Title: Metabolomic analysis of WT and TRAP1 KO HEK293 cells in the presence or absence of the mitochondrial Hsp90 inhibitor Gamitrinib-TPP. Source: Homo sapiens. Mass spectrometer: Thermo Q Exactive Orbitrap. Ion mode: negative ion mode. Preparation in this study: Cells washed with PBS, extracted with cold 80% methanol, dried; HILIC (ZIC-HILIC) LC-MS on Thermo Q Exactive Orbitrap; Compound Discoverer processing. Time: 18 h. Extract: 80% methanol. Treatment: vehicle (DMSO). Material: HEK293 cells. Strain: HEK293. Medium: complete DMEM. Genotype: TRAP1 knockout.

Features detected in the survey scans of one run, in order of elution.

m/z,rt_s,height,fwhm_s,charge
207.051,785,3.0e4,27,-
534.805,786,1.9e5,43,-
96.994,786,5.3e4,23,-
378.887,786,5.1e4,31,-
145.008,786,4.7e4,8,-
190.036,786,2.8e4,13,-
180.030,786,2.4e4,13,-
289.033,787,3.1e5,17,1
387.010,787,1.2e5,17,-
458.853,787,8.7e4,41,-
336.876,787,6.0e4,26,-
172.025,787,5.5e4,22,-
412.857,787,3.9e4,18,-
136.007,787,3.1e4,40,-
90.011,787,2.5e4,21,-
339.200,787,2.5e4,22,-
352.890,789,2.5e5,29,-
103.004,789,1.5e5,32,-
376.835,789,2.9e4,12,-
560.803,789,2.7e4,12,-
396.843,789,2.6e4,23,-
284.947,790,2.0e5,12,-
654.769,790,4.6e4,40,-
365.120,790,4.5e4,17,-
457.857,790,3.2e4,7,-
532.842,791,2.2e5,31,-
498.845,791,3.0e4,26,-
556.789,791,2.8e4,9,-
162.031,791,2.5e4,13,-
480.835,791,2.4e4,7,-
434.864,792,2.2e5,33,-
480.982,792,1.6e5,16,-
504.053,792,6.2e4,12,-
652.806,792,4.1e4,23,-
264.973,792,2.7e4,13,-
185.155,792,2.6e4,33,-
111.031,792,2.5e4,41,-
135.031,794,6.2e4,65,-
133.054,794,5.2e4,5,-
450.838,794,4.1e4,73,-
120.032,794,2.7e4,14,-
144.981,794,2.6e4,21,-
241.060,795,9.0e4,45,-
188.057,795,7.2e4,14,-
352.914,795,6.1e4,21,-
548.815,795,3.9e4,27,-
165.031,795,3.4e4,364,-
128.040,795,2.7e4,12,-
183.103,795,2.7e4,18,-
133.008,796,2.7e5,13,-
454.839,796,1.2e5,31,-
574.800,796,4.6e4,26,-
167.002,796,4.2e4,23,-
104.035,796,2.7e4,23,-
238.977,798,1.3e5,18,-
133.007,798,1.0e5,17,-
237.981,798,3.9e4,16,-
338.989,798,3.8e4,21,-
254.936,799,9.1e4,21,-
294.083,799,6.6e4,17,-
194.997,799,6.5e4,35,-
554.826,799,5.7e4,23,-
241.012,799,4.9e4,21,-
173.009,799,3.6e4,33,-
141.023,799,3.2e4,33,-
449.081,799,3.0e4,8,-
164.035,799,2.6e4,17,-
275.022,800,1.5e5,13,-
356.862,800,1.2e5,63,-
281.979,800,9.0e4,17,-
119.039,800,3.1e4,23,-
308.992,802,6.0e4,10,-
154.995,802,4.9e4,340,-
274.025,802,4.3e4,12,-
457.158,802,4.1e4,13,-
159.103,802,3.1e4,40,-
149.061,802,3.0e4,40,-
252.973,803,8.3e4,16,-
456.847,803,7.2e4,27,-
476.821,803,5.2e4,22,-
312.823,803,2.5e4,31,-
133.055,804,1.2e5,16,-
351.105,804,1.2e5,16,-
303.012,804,8.4e4,14,-
386.969,804,3.1e4,9,-
350.950,804,3.0e4,13,-
156.925,804,2.8e4,31,-
129.970,804,2.8e4,38,-
71.014,806,2.4e5,20,-
132.973,806,1.2e5,21,-
133.024,806,6.0e4,17,-
352.861,806,5.7e4,23,-
326.935,806,5.3e4,18,-
158.989,806,2.8e4,16,-
270.039,806,2.7e4,8,-
308.969,807,1.7e5,21,-
392.943,807,7.9e4,18,-
393.935,807,3.6e4,13,-
139.040,807,3.3e4,110,-
220.887,807,2.9e4,29,-
